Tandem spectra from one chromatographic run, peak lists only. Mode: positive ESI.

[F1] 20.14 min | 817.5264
815.5446(32)
817.5271(999)

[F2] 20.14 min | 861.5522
791.5365(21)
859.5683(43)
861.5543(999)

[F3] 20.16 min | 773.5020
90.9761(10)
226.9521(13)
771.5181(40)
773.5009(999)

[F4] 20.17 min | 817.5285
226.9523(21)
815.5488(159)
817.5279(999)

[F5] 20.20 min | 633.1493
215.1291(43)
309.2786(304)
472.3009(106)
472.8030(68)
630.8893(59)
631.3875(33)
633.1495(999)

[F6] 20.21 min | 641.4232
215.1285(6)
309.2785(13)
641.4227(999)

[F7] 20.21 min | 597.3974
83.0857(6)
215.1275(20)
309.2794(33)
310.2837(6)
560.8531(10)
595.3740(8)
595.8743(6)
597.3967(999)

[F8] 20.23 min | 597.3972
215.1280(20)
309.2796(27)
560.8563(9)
561.3568(6)
597.3972(999)

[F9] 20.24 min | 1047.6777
87.0432(7)
309.2792(24)
310.2836(8)
577.3177(5)
765.4236(22)
766.4271(11)
837.4435(8)
859.5714(15)
860.5768(7)
981.6054(5)
1045.6610(20)
1047.6783(999)

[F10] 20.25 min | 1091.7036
271.1512(8)
309.2783(16)
621.3434(7)
809.4495(44)
810.4526(17)
811.4579(7)
881.4645(8)
903.6010(29)
904.6052(18)
1025.6331(15)
1026.6381(11)
1089.6886(32)
1091.7041(999)

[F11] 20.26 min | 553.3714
215.1281(9)
309.2787(17)
551.3473(19)
551.8509(13)
553.3704(999)

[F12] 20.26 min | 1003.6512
87.0436(12)
309.2785(27)
310.2829(8)
721.3992(15)
793.4196(6)
815.5511(8)
1001.6360(29)
1003.6522(999)

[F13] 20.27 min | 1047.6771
309.2778(12)
310.2833(5)
765.4229(25)
766.4283(9)
837.4420(10)
859.5744(14)
860.5768(9)
981.6064(13)
1045.6631(31)
1047.6786(999)

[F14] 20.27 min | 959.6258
87.0435(16)
309.2796(27)
310.2832(7)
677.3699(9)
957.6120(25)
959.6274(999)

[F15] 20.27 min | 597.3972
215.1279(17)
309.2801(27)
560.8521(15)
595.3744(16)
597.3974(999)

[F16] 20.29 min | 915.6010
87.0440(11)
309.2794(22)
310.2812(9)
633.3455(7)
913.5847(25)
915.5995(999)

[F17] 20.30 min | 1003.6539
309.2789(12)
310.2823(6)
721.3984(13)
815.5472(7)
816.5516(5)
937.5808(10)
1001.6347(38)
1003.6514(999)

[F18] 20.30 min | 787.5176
86.0961(134)
124.9998(123)
184.0733(910)
185.0770(49)
785.5374(21)
787.5165(999)

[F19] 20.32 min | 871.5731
309.2800(15)
310.2812(5)
589.3224(5)
869.5579(27)
871.5739(999)

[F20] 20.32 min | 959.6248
90.9767(7)
226.9518(11)
309.2779(13)
310.2832(5)
677.3753(6)
893.5551(7)
957.6128(39)
959.6270(999)

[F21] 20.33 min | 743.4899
309.2788(10)
741.5149(11)
743.4911(999)

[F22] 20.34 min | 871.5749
309.2787(19)
869.5593(30)
871.5738(999)

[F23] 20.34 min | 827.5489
90.9758(5)
226.9511(14)
309.2785(23)
310.2815(7)
825.5326(25)
827.5477(999)

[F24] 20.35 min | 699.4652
90.9770(20)
226.9513(41)
699.4642(999)

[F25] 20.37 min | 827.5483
226.9522(12)
309.2787(14)
825.5318(27)
827.5477(999)

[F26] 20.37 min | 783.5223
86.0963(141)
124.9995(131)
146.9814(31)
184.0734(872)
185.0758(25)
309.2779(26)
599.4993(24)
723.4908(37)
781.5041(29)
783.5210(999)

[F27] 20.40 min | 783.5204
86.0962(156)
125.0000(129)
146.9814(38)
184.0733(999)
185.0771(27)
309.2785(20)
599.4984(24)
723.4913(47)
724.4911(20)
781.5018(23)
783.5210(769)

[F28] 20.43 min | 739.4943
226.9505(64)
309.2787(45)
737.4792(57)
739.4955(999)

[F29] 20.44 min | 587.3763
309.2793(32)
584.8683(22)
585.3682(43)
585.8654(20)
587.3759(999)

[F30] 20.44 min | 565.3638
90.9767(45)
226.9522(119)
294.9391(24)
309.2800(32)
362.9255(23)
563.3478(19)
565.3627(999)

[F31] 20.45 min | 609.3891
309.2785(29)
543.3490(17)
606.8825(24)
607.3820(27)
607.8815(28)
609.3888(999)

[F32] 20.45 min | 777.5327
226.9511(30)
777.5325(999)

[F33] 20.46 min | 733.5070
184.0731(214)
226.9518(51)
731.4628(45)
733.5059(999)

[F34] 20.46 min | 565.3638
90.9769(51)
158.9643(13)
187.1333(15)
226.9515(145)
309.2780(26)
362.9268(12)
562.8539(20)
563.3577(21)
565.3620(999)

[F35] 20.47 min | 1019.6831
737.4303(24)
859.5775(17)
1017.6691(200)
1019.6844(999)

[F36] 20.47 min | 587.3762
187.1327(19)
309.2793(31)
584.8708(18)
585.3702(25)
585.8659(22)
587.3763(999)

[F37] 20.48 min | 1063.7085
226.9514(17)
781.4497(25)
903.6024(19)
1061.6948(293)
1063.7107(999)

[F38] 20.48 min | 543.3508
309.2794(27)
541.3405(20)
543.3503(999)

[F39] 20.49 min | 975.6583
90.9768(10)
158.9644(10)
226.9515(17)
362.9257(11)
430.9149(10)
909.6099(11)
973.6444(179)
975.6596(999)

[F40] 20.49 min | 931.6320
865.5864(14)
929.6180(86)
931.6335(999)

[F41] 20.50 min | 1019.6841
309.2774(15)
1017.6693(322)
1019.6843(999)

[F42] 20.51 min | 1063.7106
158.9639(33)
1061.6957(413)
1063.7098(999)

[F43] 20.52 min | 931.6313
865.5870(15)
929.6177(217)
931.6327(999)

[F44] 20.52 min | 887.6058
885.5904(95)
887.6063(999)

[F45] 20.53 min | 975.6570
90.9772(38)
226.9524(32)
362.9272(22)
693.4045(18)
973.6432(410)
975.6579(999)

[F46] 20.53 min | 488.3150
487.3611(241)
488.3140(999)
488.3670(58)

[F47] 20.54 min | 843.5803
90.9763(17)
226.9517(22)
841.5620(56)
843.5786(999)

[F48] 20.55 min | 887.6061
885.5911(245)
887.6044(999)

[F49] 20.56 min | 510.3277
509.3426(43)
510.3275(999)

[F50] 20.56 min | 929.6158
90.9773(51)
226.9519(55)
309.2781(50)
927.6092(69)
929.6169(999)

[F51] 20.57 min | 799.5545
184.0726(28)
226.9519(24)
323.2947(32)
797.5007(27)
797.5402(53)
799.5535(999)

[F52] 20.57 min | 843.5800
226.9530(22)
841.5643(223)
843.5795(999)

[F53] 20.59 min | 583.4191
226.9522(65)
309.2801(69)
581.3608(79)
583.4186(999)

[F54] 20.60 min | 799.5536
226.9516(46)
323.2958(64)
797.5376(195)
799.5543(999)

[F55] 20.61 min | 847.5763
845.5888(47)
847.5755(999)

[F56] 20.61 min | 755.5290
323.2934(65)
753.4683(50)
753.5050(43)
755.5280(999)

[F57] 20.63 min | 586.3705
309.2787(27)
584.3681(28)
586.3694(999)

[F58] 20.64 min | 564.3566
90.9769(22)
226.9517(36)
564.3562(999)

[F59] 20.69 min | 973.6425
971.6273(45)
973.6440(999)

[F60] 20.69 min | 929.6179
323.2936(19)
927.6019(41)
929.6169(999)

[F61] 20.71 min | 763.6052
86.0965(50)
125.0000(55)
184.0735(326)
185.0767(49)
393.2982(999)
394.3019(242)
395.3034(41)

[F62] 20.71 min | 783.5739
86.0961(151)
124.9997(110)
146.9830(30)
184.0737(850)
185.0770(24)
393.2982(999)
394.3016(234)
395.3044(33)
413.2666(476)
414.2703(131)
599.4996(25)
723.4944(29)
783.5685(32)

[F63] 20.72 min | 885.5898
226.9525(22)
883.5726(41)
885.5914(999)

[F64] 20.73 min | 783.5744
86.0960(168)
124.9999(136)
146.9815(32)
184.0736(999)
185.0772(31)
393.2982(973)
394.3018(262)
395.3039(38)
413.2670(528)
414.2706(127)
599.5009(22)
723.4908(40)
724.4955(23)
783.5699(33)

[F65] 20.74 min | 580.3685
199.1331(29)
283.2638(24)
577.8619(19)
580.3682(999)

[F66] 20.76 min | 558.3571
283.2632(13)
555.8517(15)
556.3543(11)
558.3553(999)

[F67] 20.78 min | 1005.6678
749.4301(11)
887.5702(11)
1003.6794(16)
1005.6669(999)

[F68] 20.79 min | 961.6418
309.2782(11)
959.6174(14)
961.6414(999)

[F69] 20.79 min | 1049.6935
309.2790(26)
793.4507(26)
859.5739(24)
931.5989(27)
932.5972(21)
1047.6920(37)
1049.6921(999)

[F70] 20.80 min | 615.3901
199.1331(25)
309.2790(26)
612.8879(8)
613.3920(15)
613.4301(30)
613.8893(11)
615.3899(999)

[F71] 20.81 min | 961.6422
959.6201(14)
961.6417(999)

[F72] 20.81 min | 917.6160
915.5950(16)
917.6154(999)

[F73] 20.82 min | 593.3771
109.1005(5)
199.1333(24)
309.2788(24)
591.8755(6)
593.3760(999)

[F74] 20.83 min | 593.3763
199.1331(32)
200.1367(8)
309.2804(25)
310.2828(7)
593.3764(999)

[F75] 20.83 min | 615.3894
199.1330(28)
309.2789(25)
310.2831(5)
613.4290(17)
615.3900(999)

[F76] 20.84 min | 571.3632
67.0538(5)
199.1337(26)
309.2802(23)
310.2826(6)
569.4023(12)
571.3633(999)

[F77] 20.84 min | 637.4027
67.0540(7)
199.1332(33)
226.9510(6)
309.2795(27)
571.3634(8)
606.4026(11)
606.9044(6)
635.4106(7)
637.4034(999)

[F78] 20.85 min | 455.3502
413.2672(33)
453.3357(66)
455.3508(999)

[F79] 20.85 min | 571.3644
199.1332(32)
309.2796(22)
310.2831(6)
569.4050(9)
571.3637(999)

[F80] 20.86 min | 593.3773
109.1022(5)
199.1328(27)
309.2793(25)
310.2824(6)
593.3765(999)

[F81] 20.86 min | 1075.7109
793.4548(34)
794.4586(14)
865.4717(8)
879.4957(5)
903.6002(19)
904.6049(12)
1073.7122(14)
1075.7114(999)

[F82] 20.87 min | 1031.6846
749.4291(15)
750.4340(7)
821.4482(7)
859.5748(17)
860.5775(7)
1029.6733(17)
1031.6862(999)

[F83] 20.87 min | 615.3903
199.1332(34)
309.2796(26)
584.3877(6)
613.3926(8)
613.4286(18)
615.3896(999)

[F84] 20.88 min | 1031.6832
749.4294(20)
750.4332(8)
821.4503(7)
859.5753(13)
860.5793(6)
1029.6731(13)
1031.6846(999)

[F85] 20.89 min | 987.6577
705.4042(7)
985.6428(12)
987.6580(999)

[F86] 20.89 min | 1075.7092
749.4294(6)
793.4560(31)
794.4577(13)
865.4758(6)
903.6013(27)
904.6047(12)
1073.7184(34)
1075.7100(999)

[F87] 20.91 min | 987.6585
705.4028(8)
815.5487(5)
985.6444(7)
987.6590(999)

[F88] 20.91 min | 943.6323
661.3771(8)
941.6164(12)
943.6321(999)

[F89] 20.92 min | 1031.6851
749.4291(18)
750.4322(9)
821.4442(8)
859.5710(12)
860.5787(8)
1029.6854(34)
1031.6840(999)

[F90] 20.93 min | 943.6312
661.3777(8)
941.6172(6)
943.6321(999)

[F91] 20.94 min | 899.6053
897.5925(9)
899.6061(999)

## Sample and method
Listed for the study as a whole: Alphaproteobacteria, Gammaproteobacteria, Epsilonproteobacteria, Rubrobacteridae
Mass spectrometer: maXis
Sample: method: C18 reversed phase, positive ESI, maXis QToF; material: bacterial cells; extract: acetone extract of biomass
Data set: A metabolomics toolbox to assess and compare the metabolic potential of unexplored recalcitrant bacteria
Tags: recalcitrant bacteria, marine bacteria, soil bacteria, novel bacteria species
